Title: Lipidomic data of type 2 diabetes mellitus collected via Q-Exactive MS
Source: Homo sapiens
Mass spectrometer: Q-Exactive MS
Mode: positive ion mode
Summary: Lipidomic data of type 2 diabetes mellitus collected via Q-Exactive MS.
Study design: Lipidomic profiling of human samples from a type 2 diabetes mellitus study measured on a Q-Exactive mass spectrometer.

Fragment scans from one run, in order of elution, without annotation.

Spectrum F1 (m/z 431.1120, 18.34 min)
       M/Z    rel_int
  195.0361        100
  116.9682         94
  237.0827         73
  134.9787          6
  238.0864          4
  196.0397          3
   92.0182          2
   92.0245          2
  152.9892          2

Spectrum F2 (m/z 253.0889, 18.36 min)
       M/Z    rel_int
   59.0612        100
  108.9268         49
  116.9681         48
  195.0360         45
  168.9839         39
  132.9629         11
  126.9371          9
  211.0312          5
  193.0037          3
  150.9740          2
  150.9561          2

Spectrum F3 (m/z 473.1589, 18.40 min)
       M/Z    rel_int
  195.0360        100
  116.9682         88
  237.0827         65
  134.9788          7
   59.0612          4
  238.0868          3
  152.9886          2

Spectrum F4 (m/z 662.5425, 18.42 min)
       M/Z    rel_int
  195.0360        100
  116.9681         64
  468.5140         11
  495.2655          9
  439.2012          5
  383.1398          5
  327.0776          5
  607.3928          4
  369.3495          3
   92.0232          3
   57.0706          3
  551.3279          3
  338.3790          3
  134.9784          2

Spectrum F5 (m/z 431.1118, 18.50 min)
       M/Z    rel_int
  195.0360        100
  116.9682         87
  237.0827         77
  134.9785          6
  152.9888          3
  196.0393          3
  194.0518          2

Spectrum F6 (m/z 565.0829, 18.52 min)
       M/Z    rel_int
  195.0359        100
  371.0538         62
  116.9681         60
  329.0070         10
  268.9495          7
  310.9962          6
  118.9838          4
  184.8558          4
  159.0144          3
  372.0572          3
  353.0427          3
  134.9784          3
  196.0394          2
  192.8973          2

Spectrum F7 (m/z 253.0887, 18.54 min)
       M/Z    rel_int
   59.0612        100
  195.0359         45
  116.9682         43
  108.9268         33
  168.9838         27
  132.9630          8
  126.9370          5
  150.9561          3
  193.0033          3
  211.0316          3
   92.0189          2
  150.9737          2

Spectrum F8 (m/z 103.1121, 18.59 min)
       M/Z    rel_int
   61.0292        100
   53.0030         21
   60.0452         21
   74.0969         15
   59.0499         13
   60.0532         13
   58.0659          5
   67.9902          3
   60.0815          3
   72.0815          3

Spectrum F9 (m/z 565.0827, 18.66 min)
       M/Z    rel_int
  195.0359        100
  371.0536         78
  116.9681         60
  329.0065         10
  268.9492          7
  310.9963          6
  118.9836          4
  372.0576          4
  159.0149          3
  184.8557          3
  353.0426          3
  196.0392          3
  134.9785          2
  192.8970          2

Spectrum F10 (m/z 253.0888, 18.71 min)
       M/Z    rel_int
   59.0612        100
  108.9268         74
  168.9838         59
  116.9681         51
  195.0361         47
  132.9630         19
  126.9371         11
  211.0312          6
  150.9732          5
  150.9556          4
   92.0216          4
  193.0030          4
   90.9164          3

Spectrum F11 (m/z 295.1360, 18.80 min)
       M/Z    rel_int
  116.9681        100
  195.0358         95
  237.0826         59
   92.0233         16
   90.9772          8
  277.2169          7
   92.0177          7
   59.0609          5
  240.9945          4
   71.0863          4
   57.0707          3

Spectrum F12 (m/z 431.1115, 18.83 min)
       M/Z    rel_int
  195.0360        100
  116.9682         86
  237.0828         74
  134.9784          6
  152.9892          4
  196.0397          3
  194.0521          3
  238.0856          3
   92.0203          3

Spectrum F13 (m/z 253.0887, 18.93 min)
       M/Z    rel_int
   59.0611        100
  108.9267         57
  116.9681         49
  195.0359         46
  168.9837         40
  132.9627         12
  126.9369          9
  211.0302          4
  193.0034          3
  150.9739          2
  150.9560          2

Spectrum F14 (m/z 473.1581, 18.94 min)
       M/Z    rel_int
  195.0359        100
  116.9681         85
  237.0826         81
   59.0610          5
  134.9786          5
  152.9891          4
  238.0858          3

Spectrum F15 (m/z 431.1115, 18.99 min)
       M/Z    rel_int
  195.0359        100
  116.9680         95
  237.0825         69
  134.9785          6
  152.9891          3
  196.0392          3
   92.0213          3
  238.0859          2

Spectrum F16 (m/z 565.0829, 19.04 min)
       M/Z    rel_int
  195.0359        100
  371.0539         69
  116.9681         59
  329.0074         10
  268.9490          8
  310.9969          5
  118.9838          4
  372.0585          4
  159.0146          3
  184.8559          3
  196.0395          3
  353.0414          2
  192.8975          2
  134.9786          2

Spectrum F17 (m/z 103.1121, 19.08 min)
       M/Z    rel_int
   61.0292        100
   53.0030         31
   60.0451         22
   59.0499         15
   60.0532         12
   74.0971         10
   58.0659          8
   60.0814          4
   92.0198          3
   78.0467          3
   57.0708          2
   67.9898          2
   54.0108          2

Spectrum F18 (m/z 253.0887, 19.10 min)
       M/Z    rel_int
   59.0612        100
  116.9681         48
  108.9268         46
  195.0360         44
  168.9838         34
  132.9629          9
  126.9370          7
  211.0302          3
  193.0027          3
  150.9562          3
   92.0190          2

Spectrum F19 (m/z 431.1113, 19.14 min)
       M/Z    rel_int
  195.0359        100
  116.9681         85
  237.0826         77
  134.9785          5
  152.9887          3
  238.0864          3
  196.0396          3

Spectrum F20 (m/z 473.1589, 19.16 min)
       M/Z    rel_int
  195.0359        100
  116.9681         88
  237.0826         81
  134.9785          7
  152.9886          4
  238.0868          4
  196.0389          3
   59.0610          2

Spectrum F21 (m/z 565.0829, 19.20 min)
       M/Z    rel_int
  195.0359        100
  371.0539         76
  116.9681         64
  329.0066         11
  268.9493          6
  310.9969          5
  372.0578          4
  118.9838          4
  184.8559          3
  353.0430          3
  159.0152          3
  196.0396          3
  192.8979          2
  134.9782          2

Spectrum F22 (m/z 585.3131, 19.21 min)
       M/Z    rel_int
  195.0360        100
  116.9681         77
  134.9787          3
   92.0198          3

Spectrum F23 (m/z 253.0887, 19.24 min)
       M/Z    rel_int
   59.0611        100
  108.9268         85
  168.9837         65
  116.9681         52
  195.0360         43
  132.9629         18
  126.9370         14
  211.0306          7
  150.9734          5
  150.9555          3
  193.0025          3
   90.9162          3

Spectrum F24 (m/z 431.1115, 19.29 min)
       M/Z    rel_int
  195.0359        100
  116.9681         83
  237.0826         69
  134.9784          6
  152.9890          4
  238.0856          3
  196.0383          2

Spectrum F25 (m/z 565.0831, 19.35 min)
       M/Z    rel_int
  195.0359        100
  371.0538         65
  116.9681         62
  329.0069          9
  268.9496          7
  310.9960          6
  118.9837          4
  184.8559          3
  353.0433          3
  159.0148          3
  372.0576          3
  196.0394          3
  192.8978          2
  134.9781          2

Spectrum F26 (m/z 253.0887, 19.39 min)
       M/Z    rel_int
   59.0612        100
  108.9268         77
  168.9838         66
  116.9681         50
  195.0360         44
  132.9628         15
  126.9371         14
  211.0306          8
  150.9558          4
  150.9732          4
  193.0035          4
   98.9846          2
   90.9165          2

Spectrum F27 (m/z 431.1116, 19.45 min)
       M/Z    rel_int
  195.0360        100
  116.9681         82
  237.0826         77
  134.9785          5
  238.0854          3
  152.9890          3
  196.0394          2

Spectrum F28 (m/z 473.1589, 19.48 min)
       M/Z    rel_int
  195.0359        100
  116.9681         88
  237.0826         79
  134.9785          6
  152.9891          3
  238.0863          3
  196.0397          3
   59.0611          3
  413.2633          3

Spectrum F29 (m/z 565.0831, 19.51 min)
       M/Z    rel_int
  195.0359        100
  371.0539         69
  116.9681         62
  329.0069         10
  310.9963          6
  268.9496          6
  118.9835          4
  184.8555          4
  372.0569          4
  196.0393          3
  353.0423          3
  159.0148          3
  192.8977          2
  134.9787          2

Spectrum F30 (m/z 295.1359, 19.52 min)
       M/Z    rel_int
  195.0359        100
  116.9681         78
  237.0825         68
   90.9770          7
   59.0611          6
  152.9889          3
  277.2154          3
  134.9781          2
   95.0861          2
  135.0803          2
  196.0404          2
  238.0852          2
   81.0702          2

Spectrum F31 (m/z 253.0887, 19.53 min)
       M/Z    rel_int
  108.9268        100
   59.0611         87
  168.9838         82
  116.9681         50
  195.0359         40
  132.9629         23
  126.9371         18
  211.0305          9
  150.9732          5
  150.9557          4
   90.9162          4
   92.0232          4
  193.0025          4

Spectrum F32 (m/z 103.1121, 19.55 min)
       M/Z    rel_int
   61.0292        100
   74.0971         36
   53.0031         34
   60.0452         25
   59.0500         17
   60.0533         16
   92.0239         14
   58.0659         14
   60.0815          5
   67.9902          2
   86.0606          2
   93.0429          2
   84.0812          2

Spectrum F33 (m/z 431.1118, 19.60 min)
       M/Z    rel_int
  195.0360        100
  116.9682         94
  237.0827         74
  134.9785          7
  152.9893          3
  238.0864          3
  196.0391          3

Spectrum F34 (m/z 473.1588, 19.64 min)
       M/Z    rel_int
  195.0359        100
  116.9681         84
  237.0826         76
  134.9784          6
  152.9892          3
  238.0861          3
  196.0395          2

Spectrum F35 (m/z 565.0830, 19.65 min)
       M/Z    rel_int
  195.0360        100
  371.0539         61
  116.9681         56
  329.0067          9
  268.9492          6
  310.9969          6
  118.9837          5
  184.8558          3
  159.0148          3
  372.0576          3
  196.0394          3
  353.0414          2

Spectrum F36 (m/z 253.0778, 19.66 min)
       M/Z    rel_int
   59.0612        100
  108.9268         95
  168.9838         76
  116.9681         48
  195.0359         46
  132.9630         22
  126.9371         17
  211.0310         10
  150.9733          5
   90.9164          4
  150.9557          3
  193.0027          3

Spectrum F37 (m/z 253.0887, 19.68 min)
       M/Z    rel_int
   59.0612        100
  108.9268         95
  168.9839         71
  116.9682         49
  195.0361         43
  132.9629         17
  126.9371         15
  211.0309          9
  150.9732          6
   90.9167          3
  193.0036          3
  150.9558          3

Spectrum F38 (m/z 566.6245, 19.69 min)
       M/Z    rel_int
  328.3568        100
  195.0359         32
  116.9681         26
  372.0571         21
  196.0393         15
  371.0540         10
  329.3602          8
   71.0862          7
   57.0707          7
  566.6304          5
  117.9713          5
  300.3261          4
  310.3457          4
   85.1016          4

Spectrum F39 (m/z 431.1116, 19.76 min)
       M/Z    rel_int
  195.0360        100
  116.9681         87
  237.0826         74
  134.9785          6
  152.9894          3
  196.0396          2

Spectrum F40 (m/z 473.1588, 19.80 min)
       M/Z    rel_int
  195.0359        100
  116.9681         87
  237.0826         84
  134.9785          8
  238.0859          4
  152.9888          2
  196.0397          2

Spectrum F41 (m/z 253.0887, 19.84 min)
       M/Z    rel_int
  108.9268        100
   59.0612         80
  168.9838         71
  116.9681         43
  195.0359         39
  132.9629         21
  126.9370         15
  211.0306          8
   90.9166          4
  150.9732          3
  150.9557          3
  193.0027          3
   92.0189          2

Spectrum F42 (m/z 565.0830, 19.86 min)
       M/Z    rel_int
  195.0360        100
  371.0540         66
  116.9682         64
  329.0072          8
  268.9494          6
  310.9967          6
  118.9837          4
  372.0582          3
  159.0148          3
  184.8558          3
  196.0393          3
  353.0430          3
  192.8975          2
  134.9785          2

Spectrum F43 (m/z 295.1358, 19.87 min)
       M/Z    rel_int
  195.0362        100
  116.9682         82
  237.0827         65
   59.0611          9
   92.0221          7
  134.9787          7
   90.9772          6
  277.2161          3
   93.0704          2

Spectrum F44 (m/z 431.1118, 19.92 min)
       M/Z    rel_int
  195.0360        100
  116.9682         98
  237.0827         70
  134.9785          6
  152.9894          3
  238.0863          3
  196.0392          3

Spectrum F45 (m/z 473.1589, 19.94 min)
       M/Z    rel_int
  195.0360        100
  116.9682         95
  237.0827         78
  134.9784          6
  238.0861          3
  152.9891          3
  196.0393          3

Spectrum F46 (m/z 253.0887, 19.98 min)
       M/Z    rel_int
  108.9268        100
  168.9838         75
   59.0612         73
  116.9682         38
  195.0360         35
  132.9630         20
  126.9370         17
  211.0305          8
  150.9733          4
   90.9165          3
  150.9559          3
  193.0028          2

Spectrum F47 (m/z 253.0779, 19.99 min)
       M/Z    rel_int
  108.9268        100
   59.0612         79
  168.9837         76
  116.9681         40
  195.0359         35
  132.9628         24
  126.9370         17
  211.0307          9
  150.9733          5
   90.9164          3
  193.0022          3
  150.9557          3
  134.9785          2

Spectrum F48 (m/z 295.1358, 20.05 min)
       M/Z    rel_int
  195.0359        100
  116.9682         77
  237.0826         56
   59.0611          5
  277.2165          3
  152.9888          3
  134.9782          3
   90.9769          2

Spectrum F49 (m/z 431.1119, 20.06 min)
       M/Z    rel_int
  195.0359        100
  116.9681         87
  237.0826         87
  134.9786          6
  152.9895          3
  196.0395          3
  238.0855          2

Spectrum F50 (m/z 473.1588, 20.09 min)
       M/Z    rel_int
  195.0360        100
  116.9681         92
  237.0827         76
  134.9784          6
  152.9888          4
  238.0862          4
  196.0395          3

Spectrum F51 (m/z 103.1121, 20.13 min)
       M/Z    rel_int
   61.0292        100
   53.0031         31
   74.0971         28
   60.0452         23
   59.0499         17
   60.0532         11
   58.0658         10
   60.0814          3
   92.0251          3

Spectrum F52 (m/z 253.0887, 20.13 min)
       M/Z    rel_int
  108.9268        100
  168.9838         74
   59.0612         71
  116.9682         39
  195.0360         32
  132.9629         20
  126.9371         16
  211.0308         10
  150.9732          5
  150.9558          3
  193.0029          3
   90.9164          3

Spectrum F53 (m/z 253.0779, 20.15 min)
       M/Z    rel_int
  108.9268        100
  168.9838         76
   59.0612         67
  116.9681         36
  195.0360         28
  132.9629         19
  126.9371         17
  211.0307         10
  150.9734          6
   90.9165          4
  150.9557          3
  193.0029          2

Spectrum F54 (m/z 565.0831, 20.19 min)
       M/Z    rel_int
  195.0360        100
  371.0540         62
  116.9681         58
  329.0071          9
  268.9493          7
  310.9962          7
  118.9837          4
  353.0443          3
  372.0573          3
  159.0145          3
  184.8558          3
  134.9784          2
  192.8975          2
  196.0393          2

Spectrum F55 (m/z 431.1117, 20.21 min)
       M/Z    rel_int
  195.0360        100
  237.0827         74
  116.9682         72
  134.9786          5
  196.0396          3
  238.0860          3
  152.9890          2

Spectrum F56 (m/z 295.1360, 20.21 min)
       M/Z    rel_int
  195.0360        100
  116.9682         72
  237.0828         66
   59.0611          8
  277.2167          5
  134.9787          4
  152.9893          4
   81.0706          3
   90.9771          2

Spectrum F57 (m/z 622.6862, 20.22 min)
       M/Z    rel_int
  300.3257        100
  338.3771         17
   57.0707         12
  622.6885         11
   71.0862         10
  356.3867         10
  301.3293          8
   85.1017          4
  328.3561          3
  300.3602          3
  282.3157          2

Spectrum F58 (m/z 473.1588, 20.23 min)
       M/Z    rel_int
  195.0359        100
  116.9681         90
  237.0826         69
  134.9786          6
  238.0861          3
  152.9888          3
  196.0396          3

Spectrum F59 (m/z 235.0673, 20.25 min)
       M/Z    rel_int
  193.0202        100
  156.9991         51
  116.9681         39
  132.9629         39
  114.9524         26
  195.0359         17
  108.9268         16
  128.9678         10
  235.0663          9
  130.9839          7
  175.0095          4
   92.0213          4
   81.0704          4
  194.0233          2

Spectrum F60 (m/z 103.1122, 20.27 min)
       M/Z    rel_int
   61.0292        100
   74.0971         40
   53.0031         26
   60.0452         25
   59.0499         17
   92.0235         15
   60.0533         15
   58.0660         13
   60.0816          7
   92.0184          4
   54.0109          4
   86.0463          4
   57.0707          3

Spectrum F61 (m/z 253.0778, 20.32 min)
       M/Z    rel_int
  108.9268        100
  168.9838         77
   59.0612         62
  116.9681         33
  195.0360         27
  132.9629         21
  126.9371         17
  211.0306          9
  150.9732          5
   90.9163          5
  150.9559          3
  193.0024          3
  193.0203          2

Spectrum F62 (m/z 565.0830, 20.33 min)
       M/Z    rel_int
  195.0359        100
  371.0539         65
  116.9681         58
  329.0066          8
  268.9493          7
  310.9967          6
  118.9838          5
  159.0147          3
  372.0575          3
  184.8559          3
  134.9786          3
  196.0395          3
  353.0439          2
  192.8974          2

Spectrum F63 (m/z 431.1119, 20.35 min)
       M/Z    rel_int
  195.0360        100
  116.9681         89
  237.0827         74
  134.9784          6
  152.9887          3
  238.0858          2

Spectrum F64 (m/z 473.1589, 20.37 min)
       M/Z    rel_int
  195.0360        100
  116.9681         85
  237.0827         70
  134.9785          6
  152.9890          3
  196.0397          3
  238.0859          3

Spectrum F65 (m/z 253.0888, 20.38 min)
       M/Z    rel_int
  108.9268        100
  168.9838         85
   59.0612         60
  116.9682         31
  195.0360         25
  132.9630         23
  126.9371         18
  211.0305         11
  150.9560          4
  150.9736          4
   90.9164          3
  193.0028          3

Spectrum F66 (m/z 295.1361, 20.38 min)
       M/Z    rel_int
  195.0361        100
  116.9681         77
  237.0826         62
   59.0612          7
   92.0225          5
   90.9773          4
  152.9893          2
  277.2164          2
  134.9787          2

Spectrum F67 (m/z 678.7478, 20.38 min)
       M/Z    rel_int
  272.2945        100
  678.7478         76
  356.3878         24
   71.0863         20
   57.0707         20
  340.3927         14
  338.3784         13
   85.1017         13
  300.3281         11
  273.2987          8
   92.0238          8
   92.0184          4
  457.2641          2
  289.2188          2

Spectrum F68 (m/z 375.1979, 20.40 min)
       M/Z    rel_int
  139.1228        100
  238.9998         31
   92.0223         12
  195.0360          9
  116.9681          9
  306.9861          5

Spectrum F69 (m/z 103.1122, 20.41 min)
       M/Z    rel_int
   61.0292        100
   74.0971         26
   53.0031         23
   60.0453         23
   60.0533         16
   59.0499         13
   58.0659         12
   53.9982          3
   72.0813          3
   75.1003          2
   67.9900          2

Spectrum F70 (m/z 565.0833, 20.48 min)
       M/Z    rel_int
  195.0360        100
  371.0540         66
  116.9682         60
  329.0069          9
  268.9498          7
  310.9964          6
  118.9837          4
  372.0577          4
  159.0148          3
  184.8555          3
  192.8975          2
  196.0389          2
  353.0434          2

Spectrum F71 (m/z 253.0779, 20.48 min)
       M/Z    rel_int
  108.9268        100
  168.9839         77
   59.0612         56
  116.9682         30
  195.0361         25
  132.9629         22
  126.9371         15
  211.0306          8
  150.9733          4
   90.9165          3
  193.0024          3
  150.9558          2

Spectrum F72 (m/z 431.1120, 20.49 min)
       M/Z    rel_int
  195.0361        100
  116.9682         89
  237.0827         80
  134.9785          6
  152.9886          3

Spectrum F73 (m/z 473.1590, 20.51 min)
       M/Z    rel_int
  195.0360        100
  116.9682         85
  237.0827         75
  134.9785          6
  152.9892          4
  238.0866          4
  196.0397          3

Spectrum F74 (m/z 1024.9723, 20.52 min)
       M/Z    rel_int
  788.8941        100
  789.8976         27
  284.3310         15
   71.0862          7
   92.0224          6
  195.0363          6
  116.9688          5
   85.1016          3

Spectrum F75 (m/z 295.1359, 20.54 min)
       M/Z    rel_int
  195.0360        100
  116.9682         78
  237.0827         69
   59.0611          9
   90.9770          6
  134.9787          5
  152.9893          2
   81.0704          2

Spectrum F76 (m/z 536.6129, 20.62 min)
       M/Z    rel_int
  536.6132        100
  299.0605         13
   92.0223         11
   71.0862          4
   57.0707          4
  284.3303          3
  195.0361          3
  167.0551          3
  281.0520          3
  116.9684          2
  282.2781          2
  418.1608          2
  364.3074          2
  513.4373          2

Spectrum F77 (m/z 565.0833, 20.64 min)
       M/Z    rel_int
  195.0361        100
  371.0541         75
  116.9682         61
  329.0072         10
  268.9498          6
  310.9966          5
  372.0581          4
  118.9838          4
  353.0429          3
  159.0150          3
  184.8558          3
  196.0396          3
  134.9783          2
  192.8976          2

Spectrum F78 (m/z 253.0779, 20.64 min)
       M/Z    rel_int
  108.9268        100
  168.9838         76
   59.0612         51
  116.9681         30
  195.0360         22
  132.9629         21
  126.9370         15
  211.0307          8
  150.9731          4
   90.9166          4
  150.9555          3
  193.0028          2

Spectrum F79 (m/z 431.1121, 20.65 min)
       M/Z    rel_int
  195.0360        100
  116.9682         85
  237.0827         74
  134.9784          5
  152.9891          3
  238.0861          3
  196.0395          2

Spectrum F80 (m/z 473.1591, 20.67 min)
       M/Z    rel_int
  116.9682        100
  195.0361         94
  237.0828         78
  134.9785          6
  238.0863          4
  152.9891          4
  196.0394          3

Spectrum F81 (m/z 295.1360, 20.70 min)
       M/Z    rel_int
  195.0360        100
  116.9681         69
  237.0826         54
   59.0611          7
  134.9787          5
   90.9770          4
  238.0870          4
  277.2169          4

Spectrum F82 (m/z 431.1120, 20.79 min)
       M/Z    rel_int
  195.0360        100
  116.9682         89
  237.0827         67
  134.9784          5
  152.9892          3
  196.0399          2
  238.0858          2

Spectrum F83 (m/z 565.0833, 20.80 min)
       M/Z    rel_int
  195.0360        100
  371.0540         79
  116.9682         66
  329.0074         10
  268.9495          7
  310.9967          6
  118.9839          4
  372.0573          4
  184.8559          4
  159.0149          3
  353.0436          3
  196.0401          2
  192.8965          2
  152.9892          2

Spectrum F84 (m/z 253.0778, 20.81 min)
       M/Z    rel_int
  108.9268        100
  168.9838         84
   59.0612         50
  116.9681         30
  195.0359         22
  126.9371         22
  132.9629         20
  211.0308         10
  150.9732          5
   90.9163          3
  150.9555          3
  193.0025          2

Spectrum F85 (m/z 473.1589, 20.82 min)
       M/Z    rel_int
  195.0360        100
  116.9681         82
  237.0827         65
  134.9785          5
  238.0863          4
  152.9890          3
  196.0395          3

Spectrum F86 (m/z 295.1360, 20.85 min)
       M/Z    rel_int
  195.0360        100
  116.9682         71
  237.0828         70
   59.0612          7
   92.0226          6
  134.9784          5
   90.9770          4
  238.0878          4
  237.1069          2

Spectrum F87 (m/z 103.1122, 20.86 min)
       M/Z    rel_int
   61.0292        100
   53.0030         37
   74.0971         32
   60.0452         26
   60.0532         17
   59.0499         16
   58.0658         14
   67.9899          5
   54.0109          4
   75.1006          3
   72.0816          3
   55.0186          3
   53.9983          2

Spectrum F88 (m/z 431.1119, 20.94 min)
       M/Z    rel_int
  195.0360        100
  116.9681         87
  237.0826         67
  134.9784          5
  196.0396          3
  152.9889          3
  238.0856          3

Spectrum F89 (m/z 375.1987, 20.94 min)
       M/Z    rel_int
  139.1228        100
  238.9995         32
  306.9873         10
  195.0364         10
  116.9683          6
  237.0828          6

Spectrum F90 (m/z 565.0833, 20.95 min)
       M/Z    rel_int
  195.0360        100
  116.9682         65
  371.0540         64
  329.0070         10
  310.9966          7
  268.9494          7
  118.9838          5
  159.0147          4
  372.0569          4
  184.8560          3
  353.0429          3
  134.9784          3
  196.0392          3
  192.8970          2

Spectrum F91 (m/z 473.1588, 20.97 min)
       M/Z    rel_int
  195.0359        100
  116.9681         92
  237.0826         76
  134.9785          6
  152.9889          3
  238.0858          3
  196.0395          3
